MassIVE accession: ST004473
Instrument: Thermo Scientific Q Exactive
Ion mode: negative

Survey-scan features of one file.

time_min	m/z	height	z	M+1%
13.31	334.178	4.9e4	-	-
13.31	227.065	4.0e4	-	-
13.34	74.004	9.0e4	-	-
13.34	74.045	5.6e4	-	-
13.36	140.964	1.1e5	-	-
13.36	130.040	7.9e4	-	-
13.36	116.032	5.9e4	-	-
13.38	223.985	1.1e5	-	-
13.38	267.058	4.7e4	-	-
13.41	245.967	5.8e4	-	-
13.41	226.103	5.1e4	-	-
13.41	166.036	4.5e4	-	-
13.41	289.040	4.1e4	-	-
13.41	219.976	4.0e4	-	-
13.41	248.013	3.9e4	-	-
13.41	200.023	3.8e4	-	-
13.43	186.038	3.5e5	1	6
13.43	278.001	3.4e5	-	-
13.43	290.119	2.9e5	-	-
13.43	144.028	1.5e5	-	-
13.43	118.010	7.0e4	-	-
13.43	126.031	7.0e4	-	-
13.43	253.042	6.5e4	-	-
13.43	279.997	5.3e4	-	-
13.43	268.042	4.7e4	-	-
13.43	105.032	4.6e4	-	-
13.43	275.024	4.4e4	-	-
13.43	74.004	4.0e4	-	-
13.43	96.930	3.6e4	-	-
13.46	189.013	3.7e5	-	-
13.46	204.904	4.1e4	-	-
13.48	214.049	2.3e5	-	-
13.48	90.971	1.9e5	-	-
13.48	208.020	1.5e5	-	-
13.48	159.894	1.4e5	-	-
13.48	164.895	8.4e4	-	-
13.48	188.018	6.9e4	-	-
13.48	202.003	3.9e4	-	-
13.48	202.029	3.8e4	-	-
13.48	123.989	3.8e4	-	-
13.48	116.043	3.7e4	-	-
13.50	240.871	2.3e5	-	-
13.50	162.893	2.2e5	-	-
13.50	156.895	1.5e5	-	-
13.50	238.870	1.4e5	-	-
13.50	234.872	1.4e5	-	-
13.50	231.982	9.2e4	-	-
13.50	239.872	8.4e4	-	-
13.50	140.964	8.2e4	-	-
13.50	130.040	5.9e4	-	-
13.50	144.067	4.7e4	-	-
13.53	316.117	2.8e5	-	-
13.53	237.871	1.5e5	-	-
13.53	160.893	1.5e5	-	-
13.53	242.080	1.4e5	-	-
13.53	300.193	1.2e5	-	-
13.53	236.871	8.1e4	-	-
13.53	158.893	8.1e4	-	-
13.53	161.894	7.9e4	-	-
13.53	242.873	7.4e4	-	-
13.53	159.993	4.5e4	-	-
13.53	129.050	3.3e4	-	-
13.55	203.023	7.8e4	-	-
13.55	159.971	5.6e4	-	-
13.55	171.006	5.2e4	-	-
13.55	102.020	4.2e4	-	-
13.55	346.056	4.1e4	-	-
13.55	271.974	3.7e4	-	-
13.58	132.982	2.6e5	-	-
13.58	77.015	1.9e5	-	-
13.58	194.820	5.7e4	-	-
13.58	203.960	4.9e4	-	-
13.58	162.020	4.9e4	-	-
13.58	159.066	4.8e4	-	-
13.60	118.927	2.5e5	-	-
13.60	158.939	9.1e4	-	-
13.60	194.992	8.5e4	-	-
13.60	350.861	4.1e4	-	-
13.60	290.894	3.5e4	-	-
13.62	134.047	3.1e5	-	-
13.62	130.135	6.6e4	-	-
13.62	116.112	4.8e4	-	-
13.62	145.070	3.5e4	-	-
13.65	256.996	3.8e4	-	-
13.67	94.951	4.9e4	-	-
13.67	116.032	3.9e4	-	-
13.77	165.050	4.2e4	-	-
13.79	87.009	2.3e5	-	-
13.79	99.009	8.7e4	-	-
13.82	161.045	3.9e5	-	-
13.82	284.099	2.1e5	-	-
13.82	278.981	1.9e5	-	-
13.82	298.115	1.1e5	-	-
13.82	261.059	1.0e5	-	-
13.82	125.024	8.5e4	-	-
13.82	201.038	7.4e4	-	-
13.82	283.030	4.6e4	-	-
13.84	215.033	9.4e4	-	-
13.84	286.177	7.2e4	-	-
13.87	260.999	1.6e5	-	-
